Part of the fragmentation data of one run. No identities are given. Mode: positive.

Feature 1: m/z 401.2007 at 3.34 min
94.0388 (297), 121.0320 (332), 123.0447 (255), 144.0589 (339), 156.0561 (755), 159.0832 (311), 163.0374 (290), 167.0694 (465), 190.0778 (297), 207.0637 (286), 217.0842 (999), 219.0815 (705), 225.0897 (293), 236.0818 (458), 238.0548 (265), 247.0745 (468), 248.0787 (552), 249.0912 (440), 250.0714 (272), 253.0804 (311), 263.0672 (450), 264.0749 (699), 266.0624 (290), 271.0963 (398), 275.0675 (272), 276.0756 (314), 281.0770 (290), 292.0706 (318), 311.1331 (272), 315.0837 (489), 318.0965 (360), 330.1187 (611), 337.1057 (283), 338.0799 (259), 343.1199 (269), 353.1044 (363)

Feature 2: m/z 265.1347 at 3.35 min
50.0800 (67), 91.0551 (93), 102.0460 (427), 103.0535 (115), 104.0576 (66), 115.0538 (999), 116.0619 (165), 117.0690 (267), 126.0460 (104), 127.0564 (175), 128.0628 (508), 130.0411 (153), 131.0483 (156), 145.0650 (308), 146.0353 (123), 146.0656 (86), 147.0434 (502), 149.0970 (68), 155.0592 (141), 156.0565 (562), 157.0291 (119), 157.0594 (89), 159.0805 (78), 160.0478 (144), 161.0656 (67), 171.0524 (64), 173.0580 (264), 174.0674 (79), 175.0370 (159), 190.0613 (834), 191.0675 (66), 202.0611 (170), 203.0721 (98), 205.0894 (105), 217.0868 (313), 222.1865 (64)

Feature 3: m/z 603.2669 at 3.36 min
109.0764 (110), 117.0272 (103), 119.0949 (103), 137.0583 (145), 153.0530 (132), 161.1099 (107), 165.0535 (172), 167.0712 (219), 181.0499 (999), 181.1238 (134), 182.0533 (261), 185.0422 (185), 193.0453 (136), 195.9601 (121), 197.0792 (380), 207.0603 (152), 217.0878 (154), 219.1007 (154), 226.0305 (105), 265.1721 (143), 307.1497 (295), 308.1572 (174), 321.1575 (136), 331.1167 (186), 337.1771 (158), 343.1022 (188), 362.1172 (127), 365.1949 (141), 425.1181 (145), 432.1301 (110), 440.1403 (364), 441.1494 (431), 442.1564 (304), 443.1332 (130), 478.1665 (125), 595.3706 (110)

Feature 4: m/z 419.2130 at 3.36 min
103.0565 (125), 107.0484 (145), 115.0545 (361), 117.0700 (318), 127.0522 (129), 128.0605 (148), 129.0684 (124), 143.0484 (118), 145.0644 (548), 146.0685 (138), 147.0445 (102), 151.0390 (114), 156.0570 (486), 157.0638 (141), 159.0776 (129), 160.0529 (88), 167.0697 (739), 173.0594 (999), 174.0641 (176), 187.0730 (91), 190.0617 (519), 191.0680 (176), 202.0621 (216), 203.0704 (224), 204.0756 (99), 205.0856 (566), 208.0535 (138), 217.0847 (808), 218.0869 (183), 219.0841 (92), 235.0954 (116), 248.0842 (97), 254.0543 (102), 263.1089 (86), 315.0845 (210), 330.1100 (130)

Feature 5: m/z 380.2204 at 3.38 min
55.9045 (28), 95.0831 (31), 99.9508 (28), 107.0671 (34), 114.9862 (28), 121.0657 (62), 123.0112 (32), 131.0837 (44), 134.9989 (28), 148.0514 (52), 149.0584 (280), 150.0666 (431), 151.0661 (72), 152.0682 (45), 152.0903 (31), 155.0672 (28), 166.0439 (32), 167.0858 (29), 181.0424 (28), 181.1018 (34), 184.0574 (28), 192.0729 (50), 209.1154 (33), 210.1288 (33), 213.0213 (29), 215.0771 (31), 230.0576 (30), 230.1318 (29), 235.1343 (28), 248.1396 (999), 249.1403 (284), 250.1433 (34), 293.1861 (34), 297.0874 (33), 363.1772 (31), 365.1992 (40)

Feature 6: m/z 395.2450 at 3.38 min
55.9104 (115), 72.9711 (122), 76.9670 (115), 103.0520 (102), 106.0375 (104), 107.0523 (111), 111.0814 (122), 123.0553 (102), 126.0312 (126), 129.1104 (111), 131.0655 (113), 132.1742 (119), 137.0219 (109), 145.0701 (135), 147.1142 (102), 152.0432 (139), 161.0901 (113), 162.9629 (109), 164.0665 (106), 166.0541 (109), 167.0707 (999), 168.0713 (300), 169.0787 (122), 175.0702 (106), 185.1148 (122), 191.1056 (109), 206.0413 (126), 220.1323 (106), 226.0905 (106), 253.1366 (115), 281.1266 (117), 339.1718 (117), 349.1764 (104), 377.1811 (185), 393.1819 (161), 393.2204 (163)

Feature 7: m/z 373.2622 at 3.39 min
93.0692 (119), 95.0833 (188), 105.0692 (186), 107.0846 (389), 108.0529 (178), 109.0619 (192), 109.1020 (788), 109.1263 (125), 119.0839 (409), 121.1008 (164), 123.0807 (420), 123.1162 (170), 124.0836 (184), 129.0630 (180), 133.1004 (307), 135.0810 (133), 135.1168 (657), 136.1212 (260), 137.0969 (225), 149.1308 (162), 151.1117 (391), 151.1509 (242), 153.1252 (194), 165.1704 (156), 173.1260 (145), 175.0784 (145), 175.1480 (426), 176.1490 (237), 177.0917 (235), 181.0750 (123), 185.1249 (135), 191.1415 (168), 193.1575 (999), 194.1586 (360), 211.0700 (119), 211.1738 (340)

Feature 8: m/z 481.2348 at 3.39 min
105.0695 (156), 107.0467 (329), 122.0371 (224), 133.0238 (144), 137.0593 (999), 143.0913 (132), 145.0641 (173), 147.0427 (129), 149.0621 (148), 164.1047 (193), 166.0765 (247), 177.0696 (218), 180.0516 (175), 181.0493 (214), 187.1149 (162), 194.0709 (201), 195.0752 (160), 225.0631 (134), 226.0965 (150), 237.0909 (130), 245.1207 (169), 254.0875 (177), 265.0877 (341), 265.1418 (284), 266.0878 (152), 267.0924 (208), 281.1259 (130), 281.1615 (210), 282.0917 (132), 285.1065 (255), 296.1061 (177), 297.1115 (228), 341.1082 (177), 464.2848 (154), 479.2300 (148), 479.2759 (162)

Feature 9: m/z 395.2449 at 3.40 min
77.9224 (214), 92.9985 (227), 97.0672 (285), 101.0551 (205), 109.0660 (214), 117.0358 (236), 125.1108 (214), 130.0815 (223), 133.0649 (232), 149.0280 (205), 151.0815 (281), 157.1142 (227), 159.0919 (205), 160.1169 (232), 165.0957 (277), 167.0710 (999), 167.1062 (214), 168.0756 (245), 183.0350 (259), 192.0908 (210), 193.0853 (214), 199.1212 (232), 211.0723 (259), 218.0981 (210), 221.0387 (214), 245.1796 (241), 248.1226 (290), 250.1270 (241), 281.0896 (214), 283.1972 (214), 347.1761 (210), 361.2019 (241), 361.2321 (218), 366.2382 (232), 393.1899 (366), 393.2211 (432)

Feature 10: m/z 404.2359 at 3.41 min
46.0253 (152), 89.9347 (149), 105.0702 (160), 106.0694 (146), 116.0618 (146), 119.0710 (146), 125.0152 (152), 131.0540 (166), 134.0761 (160), 135.0403 (270), 144.8555 (144), 161.0637 (273), 166.0386 (177), 172.0616 (388), 173.0685 (439), 174.0753 (453), 177.0965 (175), 195.9742 (146), 197.0583 (163), 202.0632 (155), 203.0719 (141), 204.2354 (208), 209.1267 (146), 217.0819 (146), 225.0724 (177), 238.1287 (141), 249.1060 (146), 257.0746 (155), 269.0771 (155), 272.1536 (999), 273.1482 (225), 274.1550 (158), 294.0922 (177), 305.0538 (172), 344.1113 (177), 389.1958 (205)

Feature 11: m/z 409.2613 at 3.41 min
90.0762 (415), 105.0702 (584), 105.0845 (338), 106.0632 (387), 106.0775 (366), 112.9862 (408), 121.1107 (352), 123.9391 (394), 135.0453 (380), 145.0542 (352), 146.0258 (464), 155.0348 (450), 158.0897 (352), 166.0258 (345), 168.0226 (401), 171.1170 (331), 174.1084 (380), 183.0965 (373), 185.1136 (352), 188.1071 (366), 203.0747 (352), 209.0778 (373), 236.0497 (345), 249.1223 (471), 261.1655 (387), 279.1526 (345), 282.1775 (352), 288.0142 (338), 349.2021 (338), 352.1774 (380), 389.1946 (577), 391.2154 (668), 392.2184 (464), 407.1458 (380), 407.1993 (999), 407.2339 (527)

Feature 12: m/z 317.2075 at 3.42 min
46.9623 (35), 52.0580 (40), 77.1100 (35), 91.9200 (39), 103.0553 (42), 105.0700 (92), 106.0837 (40), 106.9970 (35), 107.0489 (999), 108.0535 (68), 109.0639 (36), 115.0585 (35), 122.1063 (37), 123.0044 (37), 123.0412 (84), 124.9951 (39), 133.0328 (40), 133.0668 (83), 135.0426 (40), 145.0592 (45), 146.0725 (54), 151.0120 (35), 155.0591 (52), 158.0807 (36), 159.0783 (60), 159.0994 (36), 161.1022 (58), 165.0172 (112), 165.0746 (40), 166.0208 (40), 167.0325 (155), 168.0322 (38), 173.0768 (36), 179.1054 (35), 201.8919 (42), 245.1920 (36)

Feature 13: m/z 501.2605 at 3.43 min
104.0616 (421), 107.0896 (413), 110.0567 (421), 121.0699 (462), 123.0838 (396), 129.8638 (413), 131.0485 (479), 153.0161 (438), 163.0084 (430), 171.0985 (487), 181.0485 (999), 185.0973 (396), 202.1293 (462), 205.0574 (413), 209.0835 (421), 221.1042 (421), 222.0628 (504), 225.0688 (396), 229.1021 (430), 243.0792 (430), 254.0990 (396), 261.1236 (537), 263.1245 (446), 265.1425 (628), 269.1013 (396), 295.0955 (430), 296.1486 (405), 303.6903 (396), 310.7307 (396), 311.1947 (446), 327.0678 (446), 329.1029 (430), 337.1085 (760), 339.1603 (628), 365.1240 (471), 498.1558 (512)

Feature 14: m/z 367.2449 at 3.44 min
47.0168 (214), 68.9064 (249), 91.0565 (231), 97.0652 (205), 122.1085 (222), 131.0471 (209), 131.0790 (201), 135.0819 (209), 142.0831 (201), 143.0851 (227), 145.0829 (205), 148.0682 (205), 155.0670 (218), 158.0677 (266), 165.0893 (201), 181.0859 (209), 183.0334 (209), 185.1136 (314), 186.0291 (209), 189.0218 (201), 209.0714 (201), 227.0591 (318), 230.1266 (240), 231.1353 (209), 236.1355 (201), 245.0488 (201), 249.1373 (266), 263.9978 (205), 277.0832 (240), 277.1428 (201), 321.1855 (205), 347.1819 (393), 349.1964 (920), 350.1972 (406), 351.1705 (249), 365.1903 (999)

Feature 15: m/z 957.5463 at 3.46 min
101.0488 (88), 105.0689 (87), 107.0486 (999), 108.0515 (84), 108.0653 (145), 115.9734 (84), 119.0820 (137), 131.0950 (125), 133.0622 (306), 145.0672 (120), 147.0797 (268), 149.0935 (85), 149.8157 (88), 151.0376 (104), 167.1080 (115), 175.1103 (88), 187.1108 (550), 188.1170 (202), 206.1240 (88), 248.0934 (98), 257.1258 (88), 261.1333 (87), 281.1533 (660), 282.1537 (259), 284.1050 (90), 299.1639 (277), 312.0985 (87), 317.1693 (99), 325.0992 (110), 351.1253 (99), 398.2236 (85), 413.7570 (93), 423.2066 (96), 446.2110 (90), 468.1674 (87), 639.3877 (87)

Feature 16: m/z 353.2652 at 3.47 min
98.9737 (206), 105.0661 (112), 107.0515 (216), 108.0797 (121), 117.0701 (112), 125.0250 (119), 143.0773 (112), 148.0561 (119), 152.0803 (129), 155.0794 (119), 155.8802 (139), 168.1066 (141), 168.1283 (117), 191.0613 (109), 192.0879 (136), 193.0344 (129), 198.9276 (198), 205.1286 (126), 223.1308 (260), 227.1079 (109), 229.0088 (124), 235.0882 (109), 251.1250 (191), 252.1276 (131), 268.1008 (149), 273.1089 (121), 275.1328 (119), 292.1549 (121), 293.1599 (109), 309.1658 (112), 322.1523 (117), 333.1670 (166), 334.2090 (119), 335.2142 (508), 351.1782 (999), 351.2089 (483)

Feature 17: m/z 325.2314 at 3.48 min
93.0713 (417), 115.0479 (436), 120.0233 (465), 125.0618 (698), 128.0595 (475), 133.0615 (553), 135.1281 (504), 140.0472 (475), 142.0807 (446), 145.0805 (621), 147.0765 (795), 152.0631 (494), 155.0857 (543), 161.0997 (456), 167.9968 (523), 169.0681 (436), 171.0415 (446), 173.1310 (456), 179.0868 (436), 181.1015 (523), 183.0765 (417), 189.1373 (465), 201.0056 (427), 206.1323 (504), 209.0518 (465), 235.2956 (427), 243.0434 (427), 247.1357 (553), 258.0959 (533), 264.1949 (601), 283.0900 (592), 284.0909 (485), 309.1553 (465), 311.0848 (417), 323.1467 (601), 323.1807 (999)

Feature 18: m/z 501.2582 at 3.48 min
70.0685 (85), 91.8800 (84), 105.0682 (87), 111.0771 (89), 124.9995 (92), 129.0623 (84), 131.0858 (82), 133.0672 (93), 136.8441 (77), 137.0652 (82), 140.0119 (84), 151.0382 (180), 153.0382 (81), 153.0554 (122), 165.0866 (79), 167.0316 (90), 171.1247 (87), 179.0735 (89), 181.0475 (119), 207.0298 (79), 213.0892 (79), 228.0589 (85), 232.9861 (79), 237.0926 (81), 249.0934 (79), 251.1042 (79), 258.0908 (112), 267.0826 (90), 267.1118 (107), 267.1493 (123), 267.1736 (82), 318.1921 (79), 319.1222 (100), 383.0977 (100), 499.1930 (999), 499.2721 (117)

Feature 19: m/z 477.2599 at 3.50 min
79.9541 (197), 105.0717 (437), 106.0750 (291), 107.0494 (913), 120.9882 (177), 121.0685 (243), 128.0663 (185), 131.0487 (174), 133.0645 (328), 149.0592 (999), 150.0639 (260), 153.0717 (300), 157.0637 (211), 165.0650 (240), 173.0554 (468), 181.0676 (200), 185.1018 (183), 194.0192 (183), 194.0766 (191), 195.0773 (408), 197.0598 (260), 199.0732 (243), 205.0643 (228), 211.0721 (300), 215.0941 (268), 220.0848 (197), 223.0750 (417), 225.0960 (200), 229.0478 (217), 237.0902 (365), 261.1228 (225), 265.0845 (188), 267.1590 (240), 279.1333 (500), 297.1530 (554), 298.1509 (194)

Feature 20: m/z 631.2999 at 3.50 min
107.0476 (781), 108.0590 (529), 119.0862 (504), 133.0638 (755), 133.1030 (495), 147.0891 (588), 151.0360 (991), 167.0676 (613), 177.0532 (571), 179.0746 (647), 182.0972 (504), 187.0367 (546), 189.0518 (478), 193.0519 (504), 207.0584 (588), 208.1385 (504), 223.0892 (554), 233.1197 (848), 234.0740 (504), 247.1232 (755), 266.0679 (487), 270.0873 (579), 281.1461 (478), 297.1658 (546), 298.1441 (537), 307.1563 (655), 335.1658 (504), 337.2019 (999), 339.2006 (537), 351.1807 (932), 351.2188 (504), 365.1944 (730), 367.2011 (773), 385.1303 (604), 419.2393 (571), 445.1484 (512)

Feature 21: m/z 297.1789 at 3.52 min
57.9040 (176), 96.9967 (236), 99.0640 (198), 103.0562 (346), 105.0707 (999), 107.0484 (696), 111.0841 (208), 115.0533 (180), 125.0997 (180), 128.0663 (205), 133.0655 (816), 135.0797 (236), 149.0620 (240), 151.0668 (191), 152.0634 (226), 153.0723 (413), 155.0839 (180), 165.0127 (180), 165.0673 (466), 166.0801 (342), 167.0857 (290), 178.0722 (279), 181.0664 (335), 189.0679 (268), 195.0817 (230), 202.0785 (194), 203.0923 (184), 205.1028 (342), 208.1186 (180), 211.0773 (452), 218.0726 (261), 219.0801 (756), 220.0967 (184), 223.0733 (180), 234.0650 (187), 237.0901 (671)

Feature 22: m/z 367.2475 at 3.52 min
47.0770 (160), 67.0914 (120), 107.0588 (128), 117.0710 (206), 122.0800 (133), 125.0597 (128), 127.0377 (221), 133.1384 (125), 139.0747 (241), 147.0369 (128), 156.1370 (125), 168.0407 (162), 175.0648 (130), 180.1369 (147), 183.1008 (142), 185.1127 (651), 186.1188 (167), 191.1137 (118), 194.9428 (123), 205.1313 (250), 225.1106 (130), 266.1541 (130), 279.0630 (130), 284.3094 (130), 291.1647 (128), 293.1654 (120), 293.2233 (123), 307.1945 (172), 334.1365 (125), 346.8313 (120), 349.1988 (999), 350.0834 (135), 350.2024 (133), 365.1499 (145), 365.1924 (508), 365.2468 (128)

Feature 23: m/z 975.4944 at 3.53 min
125.0574 (82), 131.0846 (103), 132.0736 (79), 133.0305 (79), 137.0769 (71), 181.0498 (180), 191.0694 (71), 193.1246 (95), 199.1550 (74), 201.1315 (122), 203.0238 (75), 235.1036 (74), 255.0735 (77), 307.0926 (78), 315.1491 (75), 337.1960 (75), 357.0681 (83), 373.2433 (78), 381.9722 (72), 411.1117 (82), 451.2071 (127), 460.1573 (115), 497.1770 (218), 498.1819 (140), 499.1916 (999), 500.1981 (230), 501.2072 (135), 503.1165 (109), 513.1443 (72), 531.1765 (85), 534.2492 (79), 593.9934 (81), 647.2396 (86), 648.2329 (92), 671.9010 (75), 973.3360 (83)

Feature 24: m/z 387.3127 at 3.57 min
178.1204 (281), 205.1318 (999), 206.1344 (140)

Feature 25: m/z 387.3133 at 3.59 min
49.9576 (27), 106.0718 (26), 125.0906 (33), 131.0470 (24), 132.0619 (26), 136.0565 (32), 137.0597 (28), 145.0692 (26), 147.0456 (27), 149.0559 (24), 155.0446 (24), 160.9835 (45), 165.0888 (24), 167.0715 (60), 169.0292 (31), 169.0679 (28), 173.0968 (25), 174.0740 (28), 177.0542 (29), 178.1186 (303), 179.0015 (28), 179.1246 (45), 186.1130 (25), 197.0192 (40), 205.1315 (999), 206.0009 (26), 206.1349 (127), 207.0754 (26), 209.0632 (27), 215.1068 (27), 266.0856 (24), 349.2462 (24), 385.2170 (57)

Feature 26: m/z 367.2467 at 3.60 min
61.0351 (149), 86.8944 (130), 98.0196 (143), 103.0518 (213), 109.0638 (154), 121.0646 (226), 132.0482 (138), 133.0005 (130), 154.0755 (138), 160.1243 (151), 161.0592 (133), 161.0906 (151), 162.9397 (136), 167.0767 (433), 170.1116 (136), 179.1068 (141), 181.0853 (223), 183.1167 (157), 183.1465 (186), 185.1100 (221), 186.1049 (133), 191.0682 (146), 202.0782 (149), 209.1322 (133), 219.0739 (146), 233.1147 (523), 235.0789 (136), 249.1453 (218), 251.1234 (999), 264.1526 (157), 287.0549 (143), 337.1927 (133), 347.1813 (143), 349.1965 (372), 365.1501 (194), 365.1915 (810)

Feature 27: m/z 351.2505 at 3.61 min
53.9079 (216), 105.0661 (224), 116.0718 (237), 121.0647 (229), 123.0419 (245), 132.0232 (224), 143.0066 (191), 153.0185 (224), 154.1274 (212), 163.0795 (237), 165.0969 (191), 166.0847 (216), 179.0389 (199), 184.0599 (195), 192.1293 (191), 194.1162 (229), 204.0563 (237), 205.1286 (250), 210.1142 (216), 225.0777 (203), 232.1037 (195), 235.0997 (364), 247.1482 (203), 249.1373 (195), 251.1256 (322), 252.1452 (199), 271.0829 (220), 273.0695 (284), 293.1631 (347), 294.1716 (351), 333.2040 (999), 334.2073 (385), 338.1760 (191), 349.1618 (343), 349.1925 (466), 349.2503 (237)

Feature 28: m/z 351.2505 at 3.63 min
45.9580 (225), 109.0245 (215), 111.0479 (250), 115.0544 (525), 117.0251 (235), 122.9582 (240), 123.0465 (225), 125.0197 (265), 128.0686 (255), 133.0994 (225), 134.0141 (220), 140.1438 (235), 147.0080 (225), 151.0400 (255), 157.0570 (270), 166.1002 (280), 167.0729 (230), 167.0961 (270), 171.0911 (220), 201.0848 (225), 201.8836 (235), 207.0701 (265), 209.1297 (220), 211.1331 (260), 215.0680 (250), 221.0773 (235), 235.0943 (999), 251.1252 (305), 257.1450 (230), 266.0829 (245), 295.0958 (240), 305.1805 (325), 333.1692 (300), 333.2055 (545), 349.1574 (380), 349.1922 (490)

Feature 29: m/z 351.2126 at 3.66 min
109.0556 (100), 115.0543 (78), 117.0616 (87), 119.0863 (73), 129.0742 (81), 130.0656 (71), 133.1039 (97), 136.0521 (79), 142.0499 (92), 142.0808 (92), 145.1070 (98), 146.1095 (70), 149.0887 (75), 159.0443 (94), 165.0664 (84), 173.1625 (86), 176.0476 (95), 177.0490 (73), 189.0656 (81), 192.0577 (95), 192.0908 (84), 193.1617 (71), 195.0703 (78), 198.0704 (73), 211.1590 (73), 225.0719 (95), 235.0918 (335), 237.7791 (71), 264.1337 (76), 277.1098 (117), 315.2091 (71), 331.1770 (82), 334.2070 (75), 349.1660 (151), 349.1971 (241), 351.2116 (999)

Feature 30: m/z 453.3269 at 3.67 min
109.0648 (124), 110.0901 (124), 123.0442 (177), 139.0489 (149), 149.0641 (112), 151.0399 (117), 163.0441 (163), 163.0736 (126), 175.1148 (138), 181.0535 (159), 189.0838 (135), 193.0205 (121), 193.0677 (124), 203.1485 (112), 211.0608 (114), 224.0051 (112), 238.1533 (140), 252.2197 (117), 253.1492 (128), 258.0768 (117), 269.0935 (215), 269.1667 (121), 271.1277 (126), 296.9877 (119), 312.1170 (112), 335.1793 (119), 360.1823 (133), 379.2295 (226), 389.1959 (168), 407.2332 (159), 418.2751 (114), 433.2609 (219), 435.2750 (247), 444.5406 (114), 451.1728 (147), 451.2647 (999)

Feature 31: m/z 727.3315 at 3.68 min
95.0947 (389), 117.0638 (436), 125.0964 (416), 137.0554 (490), 148.0852 (389), 149.8570 (382), 151.0399 (704), 157.1067 (483), 163.0745 (476), 163.0974 (396), 173.1441 (396), 175.1055 (416), 181.0481 (523), 205.1401 (416), 206.1239 (523), 218.0453 (617), 238.1196 (389), 242.1315 (389), 245.1436 (624), 259.1289 (543), 295.1000 (509), 299.1850 (389), 321.1657 (496), 323.2134 (483), 343.7131 (389), 351.2141 (624), 365.1883 (671), 367.2069 (677), 383.0966 (422), 383.2157 (804), 387.2326 (422), 391.2385 (416), 439.0193 (496), 453.1198 (804), 483.1986 (697), 725.2316 (999)

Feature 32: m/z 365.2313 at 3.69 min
93.0675 (293), 95.0501 (261), 113.0581 (271), 117.0745 (293), 134.0909 (299), 149.1252 (271), 155.0349 (396), 157.0992 (347), 162.1008 (261), 167.0675 (342), 167.1191 (282), 174.1215 (288), 175.0753 (331), 181.0508 (261), 183.0847 (331), 190.1609 (293), 193.0456 (288), 201.1326 (261), 205.1265 (288), 233.1236 (266), 239.0871 (347), 241.0343 (277), 241.1177 (282), 249.1172 (309), 267.1218 (277), 305.1365 (347), 307.1831 (407), 319.1534 (331), 321.2252 (320), 335.1872 (282), 347.2243 (288), 349.1950 (999), 349.2340 (597), 350.1925 (369), 363.1702 (375), 363.2176 (434)

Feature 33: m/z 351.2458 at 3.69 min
108.0528 (250), 111.0814 (187), 114.9221 (187), 117.0487 (241), 121.0626 (268), 126.1450 (250), 144.0597 (214), 145.0998 (245), 149.0912 (241), 151.0057 (214), 159.9180 (254), 162.0882 (223), 163.0313 (214), 165.1941 (201), 167.0394 (201), 179.0576 (201), 187.1048 (201), 187.9708 (219), 191.0944 (254), 191.1439 (245), 195.1039 (330), 196.1218 (187), 203.0209 (196), 215.1538 (232), 217.1418 (192), 220.1409 (214), 222.1399 (196), 223.0715 (210), 231.0387 (201), 233.1259 (294), 235.0895 (219), 307.1866 (192), 333.1925 (482), 336.1897 (219), 343.2156 (281), 349.1989 (999)

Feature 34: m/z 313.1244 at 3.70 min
87.0373 (148), 95.0617 (132), 107.0484 (414), 115.0505 (329), 116.0611 (151), 124.9818 (140), 128.0621 (132), 129.0674 (123), 130.0816 (143), 131.0462 (170), 132.0521 (178), 138.9809 (154), 141.0718 (209), 145.0758 (165), 147.0802 (129), 151.1010 (140), 154.0781 (145), 155.0918 (132), 157.0568 (244), 167.0831 (145), 171.0805 (148), 180.0808 (176), 197.0598 (228), 210.0796 (137), 211.0753 (999), 215.0429 (143), 221.0949 (140), 225.0874 (187), 227.0703 (143), 241.0877 (135), 245.0426 (140), 251.1049 (140), 253.0983 (137), 279.1359 (217), 284.1450 (129), 311.0463 (137)

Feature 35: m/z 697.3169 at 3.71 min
46.0105 (374), 107.0464 (374), 125.0930 (528), 133.0668 (522), 137.0609 (657), 143.0840 (515), 151.0371 (999), 153.0911 (374), 165.0509 (406), 165.0939 (380), 171.1195 (438), 179.1241 (400), 181.0483 (805), 187.0814 (374), 191.1411 (406), 207.0642 (541), 235.0791 (496), 251.0084 (393), 251.1218 (387), 299.0508 (367), 306.6918 (374), 311.1375 (374), 323.1409 (722), 351.2126 (432), 352.2174 (773), 353.0940 (593), 353.1856 (528), 357.2107 (419), 367.2043 (754), 368.2089 (367), 374.1387 (380), 397.1755 (548), 423.1262 (496), 435.1736 (483), 515.6833 (393), 549.3401 (387)

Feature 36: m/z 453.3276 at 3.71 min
77.9118 (120), 104.0961 (134), 105.0702 (120), 119.0471 (127), 136.9767 (127), 138.0167 (112), 139.0746 (117), 151.0416 (112), 159.0592 (122), 159.0668 (117), 177.0568 (124), 179.0629 (143), 192.0714 (124), 208.0812 (112), 213.1342 (134), 229.0239 (136), 238.1317 (122), 258.0512 (129), 267.2159 (136), 277.1097 (148), 279.1525 (136), 290.1293 (115), 297.1247 (115), 317.1643 (139), 326.4029 (131), 349.1500 (120), 365.2212 (127), 384.2841 (136), 393.2168 (201), 400.2178 (122), 433.2571 (170), 433.3052 (115), 434.2567 (253), 435.2724 (318), 436.2818 (163), 451.2625 (999)

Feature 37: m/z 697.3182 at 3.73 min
93.8826 (266), 95.0791 (336), 96.0491 (266), 109.0664 (279), 131.0520 (284), 131.0839 (523), 148.0440 (301), 157.1008 (384), 165.0921 (371), 177.0949 (253), 180.0433 (284), 181.0508 (999), 197.0919 (253), 202.1010 (266), 221.1306 (401), 263.0551 (266), 266.1799 (279), 267.1493 (345), 289.0988 (318), 293.1379 (467), 325.1560 (327), 335.1852 (393), 355.0828 (292), 365.1642 (393), 381.1895 (257), 383.1655 (266), 393.1974 (310), 395.1946 (362), 397.2238 (301), 423.1256 (388), 429.1736 (397), 433.2093 (353), 434.2670 (257), 437.2333 (262), 695.3677 (288), 695.4020 (262)

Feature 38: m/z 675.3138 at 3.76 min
107.0464 (118), 123.0774 (92), 125.0575 (141), 131.0822 (115), 133.0981 (118), 135.0749 (129), 137.0573 (346), 141.0638 (120), 145.1021 (127), 151.0384 (999), 163.0728 (117), 167.1003 (93), 169.0522 (142), 170.0520 (107), 181.0512 (115), 187.0748 (132), 215.1303 (95), 235.1435 (120), 279.0793 (104), 283.1679 (93), 285.1144 (98), 289.1782 (130), 293.1209 (99), 295.0869 (108), 304.1964 (136), 313.0945 (298), 336.1813 (101), 349.1957 (93), 351.2220 (96), 365.2081 (107), 377.2116 (99), 403.2188 (92), 414.1773 (102), 451.2625 (92), 553.3064 (92), 553.6666 (93)

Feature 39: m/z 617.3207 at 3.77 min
64.0099 (230), 95.0675 (262), 103.0560 (314), 107.0494 (842), 111.9844 (282), 125.0939 (395), 131.0834 (246), 137.0592 (330), 151.0449 (266), 152.0878 (238), 155.1315 (258), 167.0266 (242), 167.0652 (286), 168.0727 (367), 176.0328 (342), 179.0692 (342), 181.0605 (254), 182.0422 (238), 191.1137 (234), 205.0547 (234), 229.1203 (266), 234.1046 (246), 247.1421 (423), 251.0933 (238), 275.0670 (258), 291.0430 (339), 308.1284 (238), 309.1345 (238), 317.1140 (403), 335.0959 (999), 336.0937 (363), 351.2151 (467), 352.2139 (403), 379.0866 (242), 485.2075 (620), 615.3051 (242)

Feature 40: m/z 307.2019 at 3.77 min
57.9827 (124), 87.0540 (134), 93.0695 (122), 102.0486 (150), 103.0552 (124), 105.0697 (206), 106.0653 (120), 107.0493 (558), 108.0527 (188), 120.9948 (166), 121.0652 (120), 128.0597 (148), 129.0719 (176), 131.0497 (999), 132.0494 (148), 133.0656 (199), 135.0565 (150), 140.0591 (117), 141.0689 (176), 145.0687 (242), 147.0805 (136), 153.0383 (127), 155.0820 (157), 157.0661 (251), 159.0749 (171), 163.1152 (138), 169.2053 (148), 173.0983 (122), 174.0979 (188), 178.1249 (164), 186.1405 (129), 187.1112 (181), 193.1009 (124), 201.1017 (148), 305.1295 (143), 307.2016 (169)

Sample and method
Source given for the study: LapTop
MS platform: maXis
Study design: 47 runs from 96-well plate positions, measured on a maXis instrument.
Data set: LapTop v2
